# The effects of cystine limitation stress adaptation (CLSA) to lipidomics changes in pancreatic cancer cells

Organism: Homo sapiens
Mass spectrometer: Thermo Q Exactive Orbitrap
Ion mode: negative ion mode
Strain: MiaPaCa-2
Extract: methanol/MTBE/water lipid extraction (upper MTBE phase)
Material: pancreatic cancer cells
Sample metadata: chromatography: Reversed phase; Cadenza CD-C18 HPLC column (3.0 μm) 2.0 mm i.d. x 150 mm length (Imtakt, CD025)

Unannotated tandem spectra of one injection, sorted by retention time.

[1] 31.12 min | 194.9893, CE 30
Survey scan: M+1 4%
strong (>30%): 130.9936
weak (<5%): 194.9903

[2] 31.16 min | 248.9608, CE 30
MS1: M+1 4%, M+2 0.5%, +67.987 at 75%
strong (>30%): 112.9867

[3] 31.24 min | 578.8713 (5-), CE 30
strong (>30%): 238.9322 290.9483
medium (5-30%): 201.6166 211.3094 222.9612 235.3090 260.5134 306.9197 385.1199 406.6328 505.9557 932.5268 937.2902 1461.5365 1526.4672

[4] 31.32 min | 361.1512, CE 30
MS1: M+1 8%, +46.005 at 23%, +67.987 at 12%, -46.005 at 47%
strong (>30%): 56.0727 87.0094 89.0250 112.9866 204.1662 249.8649 267.2699 300.9914

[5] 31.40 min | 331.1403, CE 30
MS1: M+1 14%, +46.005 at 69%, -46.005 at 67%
strong (>30%): 61.9883 112.9867 129.9767
medium (5-30%): 87.0094
weak (<5%): 57.0344 69.9684 99.0462

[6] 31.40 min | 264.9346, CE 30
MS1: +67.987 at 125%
strong (>30%): 61.9883 112.9867
medium (5-30%): 68.9958 129.9768 194.9891
weak (<5%): 177.0675

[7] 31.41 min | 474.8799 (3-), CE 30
strong (>30%): 112.9870 173.1645 194.0464 205.5976 215.3710 362.9948 503.2425 505.3638 595.4284 761.0006 1353.9144

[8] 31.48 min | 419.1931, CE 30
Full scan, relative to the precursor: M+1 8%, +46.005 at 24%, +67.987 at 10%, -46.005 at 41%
strong (>30%): 87.0093 99.0463 146.9668 255.0050
medium (5-30%): 56.0795 61.9882 72.0584 104.9550 112.9867 249.7392 282.7701 319.8546 354.6891 393.7199 397.8133 406.9865

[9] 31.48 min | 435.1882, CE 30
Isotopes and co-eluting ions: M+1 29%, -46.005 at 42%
strong (>30%): 55.0667 72.0742 86.8795 87.0095 87.9452 94.9260 143.1544 192.0381

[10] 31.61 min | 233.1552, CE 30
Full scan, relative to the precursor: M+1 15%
strong (>30%): 233.1551
weak (<5%): 83.0507

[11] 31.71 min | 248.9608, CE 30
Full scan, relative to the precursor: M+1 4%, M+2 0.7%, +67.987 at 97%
strong (>30%): 112.9867

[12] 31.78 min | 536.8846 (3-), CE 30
strong (>30%): 112.9868 180.9737
medium (5-30%): 129.9765 248.9606
weak (<5%): 120.5994 170.8869 204.7148 236.3559 250.8351 269.2151 285.0418 343.3965 445.1034 451.6741 588.4745 632.8210 1109.1246 1202.9015 1206.5375

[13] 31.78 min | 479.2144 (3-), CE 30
strong (>30%): 103.3020 174.5591 240.0321 240.1602 241.3511 241.3785 306.6403 315.0063 383.7461 386.5095 440.4889 713.4948 733.0751 1043.9227 1341.7572

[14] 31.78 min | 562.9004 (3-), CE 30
strong (>30%): 222.9615 290.9488
medium (5-30%): 130.0871 134.4673 154.9747 158.4431 181.5727 236.5146 279.1277 336.9624 351.2888 600.3649 606.7142 665.6322 1061.5702 1285.5035 1288.8240

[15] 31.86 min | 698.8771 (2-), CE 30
strong (>30%): 112.9867 222.9618 290.9488
medium (5-30%): 97.2609 129.9766 154.9746 180.9739 248.9606 358.9361
weak (<5%): 195.2174 297.8526 306.9272 334.7760 361.0479 380.6770 430.4729 458.6796 462.7805 542.0321 1021.5932 1126.3370 1323.6653 1344.6768

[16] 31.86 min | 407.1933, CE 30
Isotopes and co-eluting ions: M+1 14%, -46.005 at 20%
strong (>30%): 57.0344 59.0281 61.9883 74.9641 97.0671 99.0463 178.8287 189.2367 252.0938 280.9749 306.9809

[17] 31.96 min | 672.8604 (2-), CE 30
strong (>30%): 112.9867 180.9740 248.9606
medium (5-30%): 97.2614 129.9767 316.9485
weak (<5%): 222.9615 264.9496

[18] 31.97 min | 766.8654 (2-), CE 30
strong (>30%): 112.9866 222.9617 290.9489
medium (5-30%): 129.9769 180.9737 248.9606 316.9481 358.9367
weak (<5%): 147.4366 154.9750 218.4557 227.7005 271.0772 304.1100 426.9211 491.0975 542.4169 554.0305 775.5377 870.5866 1000.2215 1254.1743

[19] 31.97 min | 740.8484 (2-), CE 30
strong (>30%): 112.9867 180.9738 248.9606
medium (5-30%): 129.9766 290.9486 316.9480 400.9253
weak (<5%): 115.8986 126.0292 135.8316 149.2205 222.9615 320.3333 332.9365 537.2510 566.0225 774.8839 894.2181 960.0568 1313.5155

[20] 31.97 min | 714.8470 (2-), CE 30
strong (>30%): 102.9578 112.9867 222.9619 238.9321 248.9606 290.9488
medium (5-30%): 112.8589 124.2950 170.9450 180.9736 280.8787 280.9194 306.9201 407.7260 774.1177 1075.0702

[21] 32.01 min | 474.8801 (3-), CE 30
strong (>30%): 106.9507 112.9868 141.3732 176.2224 390.0378 425.0112 471.6263 491.7793 535.6036 766.9009 1297.5610

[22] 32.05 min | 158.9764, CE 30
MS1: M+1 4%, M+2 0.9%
strong (>30%): 115.9218
medium (5-30%): 97.0669 130.9846
weak (<5%): 116.9220

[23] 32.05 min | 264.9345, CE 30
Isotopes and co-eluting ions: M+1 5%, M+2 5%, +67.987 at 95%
strong (>30%): 112.9867
medium (5-30%): 61.9883 68.9958 129.9767

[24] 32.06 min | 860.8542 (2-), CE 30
strong (>30%): 180.9740 248.9607 316.9482
weak (<5%): 129.9767 384.9358

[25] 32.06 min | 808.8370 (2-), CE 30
strong (>30%): 112.9866 180.9739 248.9606 316.9486
medium (5-30%): 129.9767 264.9495 290.9488 332.9371 333.9387 400.9253
weak (<5%): 162.7786 167.4167 237.5876 254.4902 282.5605 379.0576 397.4300 790.3245 931.4254 1309.4420 1345.7753 1455.5240 1500.4093

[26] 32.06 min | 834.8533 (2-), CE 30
strong (>30%): 290.9489
medium (5-30%): 180.9741 222.9617 248.9607 316.9487 358.9360 426.9247
weak (<5%): 154.9749 160.9767 173.0794 206.1673 227.5591 261.8628 366.3416 586.2601 869.9409 933.9658 965.8702 971.8066 1014.7817

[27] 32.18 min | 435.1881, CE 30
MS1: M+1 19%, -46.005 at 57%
strong (>30%): 50.9368 61.9882 75.9170 87.0095 111.1447 143.8615 149.9876 187.9424 200.0898 231.9311 334.9117 418.1223

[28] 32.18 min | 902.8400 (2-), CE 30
strong (>30%): 222.9614 290.9489
medium (5-30%): 129.9770 180.9737 227.5373 248.9606 299.9135 316.9485 358.9366 384.9360 426.9246 431.9080 611.9422 1018.4672 1477.6743
weak (<5%): 125.1938 130.1112 154.3898 162.9176 175.2504 209.3762 226.7236 239.0117 266.8164 309.7159 435.3049

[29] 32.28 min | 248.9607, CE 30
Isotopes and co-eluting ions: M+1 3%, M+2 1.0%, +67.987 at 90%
strong (>30%): 112.9867

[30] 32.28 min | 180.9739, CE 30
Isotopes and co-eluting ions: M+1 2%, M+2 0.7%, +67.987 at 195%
strong (>30%): 112.9868
medium (5-30%): 136.9846
weak (<5%): 180.9743

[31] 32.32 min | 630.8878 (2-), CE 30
strong (>30%): 112.9866 154.9747 222.9618 290.9491
medium (5-30%): 97.2617 98.4517 115.8757 157.0045 180.8245 180.9737 238.5496 248.9606 272.1496 375.3922 421.1542 687.1972 861.4334 875.6925 938.2795

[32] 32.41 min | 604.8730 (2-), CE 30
strong (>30%): 112.9868 248.9611
medium (5-30%): 97.2621 124.2521 144.0656 180.9740 346.1187 502.1583 558.7546 622.6588 696.2839 1009.2621 1094.2831 1094.6471 1164.6085 1192.5836
weak (<5%): 96.4002 116.3619 297.5817 316.9470 324.3733 386.9210 419.6183 694.8123

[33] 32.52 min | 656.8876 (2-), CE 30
strong (>30%): 112.9867 180.9739 248.9606
medium (5-30%): 97.2629 316.9485
weak (<5%): 97.2603 126.5537 126.7457 132.1731 142.4042 146.1403 149.3737 160.5393 174.2191 264.5613 274.9850 297.3214 350.1708 387.4306 449.6169 605.3821 684.7265 743.3156 1153.0709 1157.1516 1176.5217 1200.2631

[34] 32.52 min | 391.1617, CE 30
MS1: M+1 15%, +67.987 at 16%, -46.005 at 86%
strong (>30%): 87.0093 186.9299 186.9394 254.9276 266.9865 286.9925
medium (5-30%): 61.9882 114.0352 143.0726 270.2911 309.1807 351.0707

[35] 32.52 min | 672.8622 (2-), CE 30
strong (>30%): 97.2610 112.9867 248.9607
medium (5-30%): 97.2643 180.9738 316.9485 766.3969
weak (<5%): 118.6487 129.9767 194.5076 201.4740 227.9095 246.6767 255.9902 269.4042 543.5549 735.9868 747.2311 923.0906 927.7050 965.2145 1190.2921

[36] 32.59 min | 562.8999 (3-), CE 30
strong (>30%): 222.9616 290.9490
medium (5-30%): 147.2293 149.0269 154.9747 188.4650 192.5435 224.0005 248.9603 251.2222 281.5956 401.9238 636.1657 646.1740 655.2993 679.3284

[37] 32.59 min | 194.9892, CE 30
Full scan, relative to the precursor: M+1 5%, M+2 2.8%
strong (>30%): 130.9935

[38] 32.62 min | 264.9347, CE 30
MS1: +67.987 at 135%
strong (>30%): 112.9867
medium (5-30%): 61.9882 68.9958 69.9740 129.9769 244.9846

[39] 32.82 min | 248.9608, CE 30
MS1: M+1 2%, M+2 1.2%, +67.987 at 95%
strong (>30%): 112.9867

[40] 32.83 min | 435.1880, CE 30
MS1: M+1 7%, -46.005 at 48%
strong (>30%): 60.0135 61.9883 65.0777 84.0404 87.0093 88.0982 89.1077 97.0670 99.0463 228.1639 256.3155 293.1761
